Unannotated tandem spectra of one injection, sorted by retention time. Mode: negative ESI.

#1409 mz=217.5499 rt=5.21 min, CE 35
(61.9870 18)|(76.0100 14)|(113.9781 15)|(126.9040 63)|(130.0862 42)|(143.1178 26)|(155.1183 15)|(173.0924 37)|(187.1078 100)

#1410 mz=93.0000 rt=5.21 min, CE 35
(59.9661 2)|(65.0133 3)|(65.0385 3)|(65.9974 2)|(73.0103 4)|(74.9896 20)|(75.9610 3)|(76.9688 3)|(86.1056 1)|(93.0001 100)

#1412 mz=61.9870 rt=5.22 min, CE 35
(60.9919 1)|(61.9871 100)|(61.9951 30)

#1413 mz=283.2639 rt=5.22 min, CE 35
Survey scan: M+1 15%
(283.2640 100)

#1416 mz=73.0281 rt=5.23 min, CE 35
(53.0038 1)|(54.2712 1)|(73.0282 100)

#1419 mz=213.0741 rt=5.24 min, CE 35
(63.9612 10)|(64.9690 20)|(65.9684 1)|(66.9648 1)|(92.0493 3)|(93.0526 4)|(136.0426 2)|(137.0463 2)|(141.0005 3)|(142.0041 5)|(146.0964 1)|(147.0998 7)|(148.1122 2)|(149.1155 11)|(156.0115 1)|(157.0151 2)|(213.0779 100)

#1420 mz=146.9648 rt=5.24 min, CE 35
(61.9871 100)|(65.0132 2)|(105.0446 3)|(106.0399 2)|(119.0239 3)|(120.0557 2)

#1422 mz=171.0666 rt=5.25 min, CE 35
(59.0126 7)|(65.0133 41)|(83.0489 7)|(88.0715 5)|(89.0133 19)|(96.9588 38)|(105.0446 25)|(106.0399 9)|(109.0646 14)|(125.0958 7)|(127.0752 14)|(127.1118 8)|(129.0447 11)|(130.0400 12)|(130.8461 6)|(144.0557 42)|(171.0667 100)

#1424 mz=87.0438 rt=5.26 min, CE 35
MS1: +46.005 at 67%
(50.4172 4)|(59.2781 3)|(63.1880 4)|(63.5850 3)|(70.3000 4)|(70.3122 3)|(70.3822 4)|(76.8054 3)|(77.7378 3)|(87.0439 100)

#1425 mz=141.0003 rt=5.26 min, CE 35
(62.0485 3)|(63.9612 20)|(74.9925 100)|(75.9933 3)|(93.0332 5)|(106.9648 3)|(141.0005 22)

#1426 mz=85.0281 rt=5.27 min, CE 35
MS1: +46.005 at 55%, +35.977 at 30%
(64.0121 8)|(68.9551 40)|(85.0282 100)

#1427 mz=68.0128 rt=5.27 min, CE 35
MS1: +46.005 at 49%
(50.0024 33)|(57.1710 1)|(64.2257 1)|(65.9972 2)|(68.0129 100)

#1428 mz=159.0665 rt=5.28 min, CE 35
(59.0126 8)|(61.9871 19)|(65.0133 20)|(69.9997 3)|(74.9925 16)|(76.9901 7)|(78.9176 100)|(87.0440 4)|(90.0086 3)|(91.0289 7)|(93.0526 11)|(97.0282 5)|(106.0399 16)|(115.0753 8)|(118.0397 9)|(118.9409 21)|(119.0478 9)|(132.0556 26)|(136.9517 3)|(144.0433 4)|(148.1600 3)|(159.0666 38)

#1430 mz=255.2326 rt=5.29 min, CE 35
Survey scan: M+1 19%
(255.2327 100)

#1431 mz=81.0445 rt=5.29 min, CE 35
(64.0180 6)|(65.0133 18)|(81.0445 100)

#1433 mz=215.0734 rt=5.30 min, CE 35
(64.9690 1)|(65.9570 11)|(65.9654 1)|(66.9648 21)|(85.0282 1)|(92.0494 2)|(93.0331 1)|(93.0527 3)|(114.9352 1)|(126.9038 3)|(138.0387 2)|(139.0418 2)|(142.9963 4)|(143.9997 5)|(144.0080 4)|(147.0998 8)|(148.9606 1)|(149.1155 13)|(153.0912 1)|(158.0070 2)|(159.0107 2)|(171.0192 1)|(171.1016 2)|(215.0735 100)

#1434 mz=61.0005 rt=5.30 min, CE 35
(60.9918 100)

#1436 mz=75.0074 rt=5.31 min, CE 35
(59.9660 62)|(72.9918 4)|(75.0075 100)

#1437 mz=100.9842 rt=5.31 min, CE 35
(56.9946 74)|(58.0286 39)|(60.9919 46)|(61.9871 31)|(61.9987 21)|(74.9925 100)|(96.0370 21)

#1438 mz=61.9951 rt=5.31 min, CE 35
(61.9871 100)|(61.9951 18)

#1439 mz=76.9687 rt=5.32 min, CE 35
(59.9661 4)|(59.9840 4)|(76.9688 100)

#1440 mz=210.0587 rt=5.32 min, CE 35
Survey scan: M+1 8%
(61.9871 16)|(63.9612 13)|(64.9690 16)|(92.0493 10)|(141.0005 70)|(146.0967 3)|(156.0115 60)|(183.0665 3)|(210.0588 100)

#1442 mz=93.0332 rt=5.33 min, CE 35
(59.9660 2)|(65.0133 2)|(65.0385 2)|(65.9973 1)|(73.0102 4)|(74.9895 11)|(75.9609 1)|(76.9688 2)|(93.0333 100)

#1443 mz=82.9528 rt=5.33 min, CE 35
(66.9579 5)|(82.9529 100)

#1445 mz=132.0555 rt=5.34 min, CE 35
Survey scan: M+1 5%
(64.0180 10)|(65.0133 12)|(67.0289 61)|(76.0453 4)|(77.0133 9)|(81.0445 21)|(91.0289 84)|(93.0000 5)|(105.0445 30)|(118.1261 3)|(132.0556 100)

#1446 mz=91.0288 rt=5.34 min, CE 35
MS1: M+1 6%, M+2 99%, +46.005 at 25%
(50.0024 26)|(59.9660 3)|(64.0181 5)|(74.9895 31)|(75.9609 4)|(91.0289 100)

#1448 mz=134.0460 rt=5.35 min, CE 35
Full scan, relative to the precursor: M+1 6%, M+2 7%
(65.0132 1)|(92.0128 1)|(92.0241 4)|(107.0350 19)|(134.0460 100)

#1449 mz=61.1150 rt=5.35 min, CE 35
(60.9918 100)

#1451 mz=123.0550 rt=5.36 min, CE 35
(56.9945 18)|(58.0285 20)|(59.0856 11)|(81.0446 97)|(82.0285 29)|(114.0035 10)|(123.0552 100)

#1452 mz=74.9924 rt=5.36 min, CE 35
(59.9660 11)|(74.9925 100)

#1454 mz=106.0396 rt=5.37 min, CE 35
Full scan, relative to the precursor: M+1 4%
(54.9411 1)|(59.9952 4)|(59.9990 1)|(64.0180 10)|(64.9691 1)|(65.0133 14)|(76.9415 1)|(106.0398 100)

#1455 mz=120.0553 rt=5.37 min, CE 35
(56.9109 2)|(61.9871 22)|(65.0133 2)|(65.9972 4)|(79.0288 6)|(92.9173 2)|(120.0555 100)

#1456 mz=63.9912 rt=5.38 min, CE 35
(63.9612 1)|(63.9913 100)

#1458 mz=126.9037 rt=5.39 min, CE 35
(126.9039 100)

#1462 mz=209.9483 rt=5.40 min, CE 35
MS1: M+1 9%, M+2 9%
(61.9871 100)|(141.0005 7)|(156.0114 6)|(209.9484 47)

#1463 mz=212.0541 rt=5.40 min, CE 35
(63.9612 47)|(64.9690 100)|(92.0493 25)|(93.0334 3)|(134.0270 3)|(136.0426 22)|(141.0004 37)|(146.0964 37)|(148.1121 58)|(156.0114 19)

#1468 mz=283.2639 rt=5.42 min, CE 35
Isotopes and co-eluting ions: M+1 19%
(283.2640 100)

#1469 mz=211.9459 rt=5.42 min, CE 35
(61.9871 3)|(63.9612 45)|(64.9690 100)|(92.0493 28)|(93.0334 3)|(134.0271 4)|(136.0426 22)|(141.0004 39)|(146.0964 37)|(148.1121 60)|(156.0115 19)

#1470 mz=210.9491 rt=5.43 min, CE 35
(61.9871 100)|(62.9841 2)|(63.9612 28)|(64.9690 60)|(92.0493 17)|(93.0333 2)|(134.0270 2)|(136.0427 13)|(141.0005 25)|(146.0965 23)|(148.1121 39)|(156.0115 12)|(210.9493 37)

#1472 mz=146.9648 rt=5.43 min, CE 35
(61.9871 100)

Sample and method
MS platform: Q Exactive
Method: HILIC negative mode DDA
Run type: pooled QC
This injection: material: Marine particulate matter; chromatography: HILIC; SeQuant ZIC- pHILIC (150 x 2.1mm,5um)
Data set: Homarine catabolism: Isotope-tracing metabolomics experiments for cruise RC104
